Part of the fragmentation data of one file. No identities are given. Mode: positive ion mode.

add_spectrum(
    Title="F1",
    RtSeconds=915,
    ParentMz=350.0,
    peak_list=[(340.2, 44), (333.0, 165), (332.0, 450), (331.1, 242), (314.1, 52), (306.2, 47), (305.0, 117), (304.1, 62), (290.0, 1000), (288.9, 251), (260.0, 98), (253.2, 48), (230.1, 212), (229.1, 43)]
)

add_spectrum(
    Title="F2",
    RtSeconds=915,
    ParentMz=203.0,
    peak_list=[(186.2, 315), (185.1, 1000), (184.1, 381), (175.2, 113), (167.7, 134), (159.9, 377), (157.1, 122), (143.1, 609), (142.0, 166), (123.1, 293), (115.0, 310), (113.1, 244), (100.1, 269), (88.1, 144)]
)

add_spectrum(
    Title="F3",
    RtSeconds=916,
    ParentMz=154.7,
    peak_list=[(145.7, 177), (144.9, 34), (142.8, 107), (142.2, 71), (137.9, 1000), (136.9, 163), (135.9, 673), (127.0, 104), (125.9, 72), (124.7, 48), (112.0, 46), (109.8, 104), (109.0, 32), (94.9, 106)]
)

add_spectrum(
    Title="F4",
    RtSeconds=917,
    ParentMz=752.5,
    peak_list=[(735.5, 77), (734.3, 413), (733.4, 1000), (716.5, 47), (668.4, 180), (667.4, 96), (652.4, 104), (651.4, 476), (650.3, 227), (569.3, 106), (568.4, 451), (486.1, 43), (485.5, 48), (468.4, 47)]
)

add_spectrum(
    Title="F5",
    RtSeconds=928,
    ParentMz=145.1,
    peak_list=[(135.2, 68), (132.2, 101), (128.0, 1000), (126.9, 65), (125.9, 216), (123.4, 93), (101.8, 143), (100.9, 64), (97.9, 741), (96.9, 124), (85.9, 84), (84.8, 32), (83.9, 181), (57.9, 49)]
)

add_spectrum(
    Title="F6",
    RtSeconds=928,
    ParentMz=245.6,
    peak_list=[(229.0, 329), (228.0, 934), (227.0, 1000), (226.0, 142), (217.0, 534), (200.0, 626), (186.1, 175), (185.0, 304), (182.1, 127), (181.0, 590), (155.9, 299), (146.9, 140), (129.0, 427), (120.0, 236)]
)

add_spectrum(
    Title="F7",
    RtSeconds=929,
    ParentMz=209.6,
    peak_list=[(191.9, 408), (191.0, 72), (182.0, 87), (181.0, 1000), (165.9, 216), (164.9, 39), (163.9, 115), (152.8, 193), (136.0, 56), (125.9, 53), (124.9, 521), (112.0, 36), (83.9, 260), (69.9, 64)]
)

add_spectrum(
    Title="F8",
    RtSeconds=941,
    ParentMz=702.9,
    peak_list=[(584.3, 261), (583.3, 927), (520.4, 191), (519.3, 640), (502.4, 156), (501.3, 704), (402.2, 132), (401.2, 554), (384.2, 182), (383.3, 744), (320.2, 177), (319.2, 1000), (305.1, 134), (201.2, 199)]
)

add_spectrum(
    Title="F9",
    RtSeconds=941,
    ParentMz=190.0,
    peak_list=[(177.2, 36), (172.9, 202), (172.0, 310), (171.0, 1000), (168.5, 86), (158.0, 83), (147.0, 90), (144.0, 159), (143.0, 153), (129.9, 382), (129.0, 231), (126.0, 40), (85.9, 37), (59.8, 161)]
)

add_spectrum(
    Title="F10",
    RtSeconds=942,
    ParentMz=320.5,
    peak_list=[(311.9, 235), (304.1, 187), (303.0, 1000), (302.2, 829), (301.2, 967), (295.5, 178), (292.1, 130), (276.0, 127), (275.1, 163), (261.1, 420), (260.1, 157), (204.0, 485), (201.0, 896), (191.0, 136)]
)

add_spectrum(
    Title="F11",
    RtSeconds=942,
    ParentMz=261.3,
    peak_list=[(247.2, 57), (243.0, 117), (239.0, 72), (234.3, 36), (233.0, 1000), (232.1, 464), (216.2, 33), (201.1, 31), (188.0, 42), (175.2, 31), (155.1, 53), (147.3, 27), (98.0, 27)]
)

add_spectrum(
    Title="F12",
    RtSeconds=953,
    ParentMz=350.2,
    peak_list=[(340.9, 105), (333.0, 265), (332.1, 865), (331.1, 475), (314.2, 212), (306.1, 132), (305.1, 132), (290.0, 1000), (288.9, 426), (288.2, 108), (259.9, 168), (254.2, 116), (230.0, 395), (203.0, 103)]
)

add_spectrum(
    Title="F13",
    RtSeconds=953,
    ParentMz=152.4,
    peak_list=[(142.5, 58), (139.7, 238), (134.9, 700), (133.9, 1000), (130.9, 47), (128.9, 81), (124.0, 50), (110.9, 191), (109.9, 60), (108.9, 87), (107.9, 130), (106.0, 159), (80.8, 379), (70.9, 119)]
)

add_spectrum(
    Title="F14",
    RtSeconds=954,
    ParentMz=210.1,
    peak_list=[(193.0, 79), (192.0, 652), (190.9, 111), (183.1, 64), (182.0, 132), (181.0, 1000), (166.0, 300), (165.0, 57), (163.9, 162), (152.9, 75), (136.0, 95), (124.9, 181), (109.9, 55), (83.9, 96)]
)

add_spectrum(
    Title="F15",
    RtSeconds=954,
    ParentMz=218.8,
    peak_list=[(207.3, 88), (202.2, 100), (200.9, 1000), (200.1, 515), (197.7, 94), (186.7, 350), (175.1, 422), (173.0, 152), (159.0, 130), (119.0, 971), (118.0, 310), (113.0, 87), (101.9, 81), (84.9, 141)]
)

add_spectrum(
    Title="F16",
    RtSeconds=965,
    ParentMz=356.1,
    peak_list=[(346.7, 177), (339.1, 246), (338.1, 984), (337.1, 1000), (312.2, 132), (311.1, 164), (310.1, 158), (265.0, 161), (209.0, 209), (207.9, 850), (174.9, 196), (146.9, 463), (129.9, 250), (128.9, 192)]
)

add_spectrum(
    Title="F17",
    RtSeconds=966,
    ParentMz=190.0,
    peak_list=[(177.3, 52), (172.9, 227), (172.0, 395), (171.0, 1000), (168.7, 49), (157.9, 56), (147.1, 104), (145.0, 49), (144.0, 241), (143.0, 147), (130.0, 398), (129.0, 200), (85.9, 56), (59.8, 141)]
)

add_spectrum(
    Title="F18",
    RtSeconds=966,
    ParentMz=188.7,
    peak_list=[(176.2, 163), (172.0, 194), (171.0, 1000), (169.9, 527), (167.5, 294), (146.0, 465), (144.0, 309), (142.9, 130), (141.9, 75), (130.0, 177), (129.0, 160), (123.9, 489), (116.9, 64), (59.9, 98)]
)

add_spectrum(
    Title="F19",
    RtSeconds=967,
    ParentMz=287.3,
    peak_list=[(271.1, 63), (270.0, 186), (269.1, 1000), (268.1, 639), (258.1, 67), (252.1, 73), (251.0, 75), (242.0, 70), (240.9, 129), (227.1, 193), (226.0, 192), (211.1, 49), (208.0, 106), (115.9, 173)]
)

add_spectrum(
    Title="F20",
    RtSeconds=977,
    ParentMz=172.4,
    peak_list=[(164.1, 170), (163.3, 241), (162.7, 211), (158.4, 281), (154.9, 598), (154.0, 662), (153.0, 1000), (144.0, 169), (130.0, 163), (127.0, 175), (126.1, 464), (124.9, 152), (99.9, 278), (85.0, 149)]
)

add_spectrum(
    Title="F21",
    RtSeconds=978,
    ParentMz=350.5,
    peak_list=[(341.9, 115), (334.2, 126), (333.1, 400), (332.1, 738), (331.1, 128), (319.2, 108), (314.0, 97), (306.1, 155), (290.0, 1000), (259.9, 240), (254.0, 245), (253.1, 108), (230.1, 261), (169.9, 341)]
)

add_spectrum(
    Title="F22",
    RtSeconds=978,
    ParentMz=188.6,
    peak_list=[(172.0, 194), (171.0, 1000), (169.9, 624), (167.5, 67), (146.9, 259), (145.9, 638), (144.0, 282), (142.9, 116), (142.0, 142), (130.0, 158), (129.0, 176), (123.9, 660), (86.0, 69), (60.0, 85)]
)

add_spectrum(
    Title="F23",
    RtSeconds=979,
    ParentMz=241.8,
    peak_list=[(225.1, 1000), (224.1, 164), (223.0, 109), (211.9, 20), (198.0, 29), (197.1, 37), (196.1, 27), (195.1, 28), (180.9, 65), (180.0, 29), (152.9, 43), (150.8, 87), (129.0, 43), (111.8, 44)]
)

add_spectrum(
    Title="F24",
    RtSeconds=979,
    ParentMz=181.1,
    peak_list=[(165.0, 246), (163.9, 89), (162.9, 378), (153.9, 83), (153.0, 84), (151.9, 1000), (145.9, 239), (139.9, 229), (139.0, 120), (134.1, 227), (126.1, 95), (120.8, 241), (97.8, 176), (83.8, 242)]
)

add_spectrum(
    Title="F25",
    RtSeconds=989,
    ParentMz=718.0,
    peak_list=[(599.3, 168), (598.3, 1000), (597.4, 199), (517.4, 77), (516.4, 644), (515.4, 211), (403.2, 73), (402.2, 363), (401.2, 328), (399.2, 91), (398.2, 561), (397.2, 490), (320.2, 519), (319.2, 664)]
)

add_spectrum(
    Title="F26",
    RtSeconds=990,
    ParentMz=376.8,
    peak_list=[(366.3, 190), (359.1, 442), (358.2, 490), (357.2, 239), (345.2, 95), (333.2, 90), (332.3, 101), (261.9, 178), (261.0, 865), (260.2, 105), (248.9, 147), (245.0, 155), (230.9, 181), (229.9, 1000)]
)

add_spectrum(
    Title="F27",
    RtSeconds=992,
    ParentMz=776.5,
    peak_list=[(759.5, 1000), (758.5, 435), (757.2, 69), (749.6, 46), (741.3, 85), (694.5, 78), (693.5, 130), (677.5, 369), (676.4, 346), (675.3, 152), (648.4, 78), (594.5, 448), (535.3, 55), (494.4, 62)]
)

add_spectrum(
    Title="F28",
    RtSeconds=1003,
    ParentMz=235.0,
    peak_list=[(218.0, 58), (217.0, 185), (208.0, 48), (207.0, 639), (191.1, 50), (190.0, 181), (166.9, 66), (165.9, 1000), (163.0, 25), (162.0, 564), (137.8, 111), (118.0, 68), (109.9, 451), (69.8, 74)]
)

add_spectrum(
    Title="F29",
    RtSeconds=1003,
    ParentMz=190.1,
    peak_list=[(177.6, 66), (173.0, 296), (172.0, 351), (171.0, 1000), (168.9, 80), (168.4, 57), (158.0, 71), (147.1, 95), (144.0, 258), (142.9, 142), (130.0, 367), (128.9, 201), (86.0, 43), (59.8, 156)]
)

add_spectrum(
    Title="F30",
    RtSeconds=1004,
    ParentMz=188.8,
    peak_list=[(176.4, 95), (172.0, 156), (171.0, 1000), (169.9, 339), (167.5, 251), (147.0, 53), (145.9, 306), (144.0, 182), (142.9, 115), (129.9, 288), (128.9, 186), (123.9, 295), (85.9, 56), (59.8, 120)]
)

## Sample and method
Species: Streptomyces coelicolor
Mass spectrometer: LTQ FT
Preparation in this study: nanoDESI-MS directly from colonies on agar; polar and non-polar extraction solvents; LTQ FT instrument.
Treatment: untreated control
Time: day 2
Material: colony on agar
Method: nanoDESI-MS polar
Title: Streptomyces coelicolor vs. bacterial signaling molecules
MassIVE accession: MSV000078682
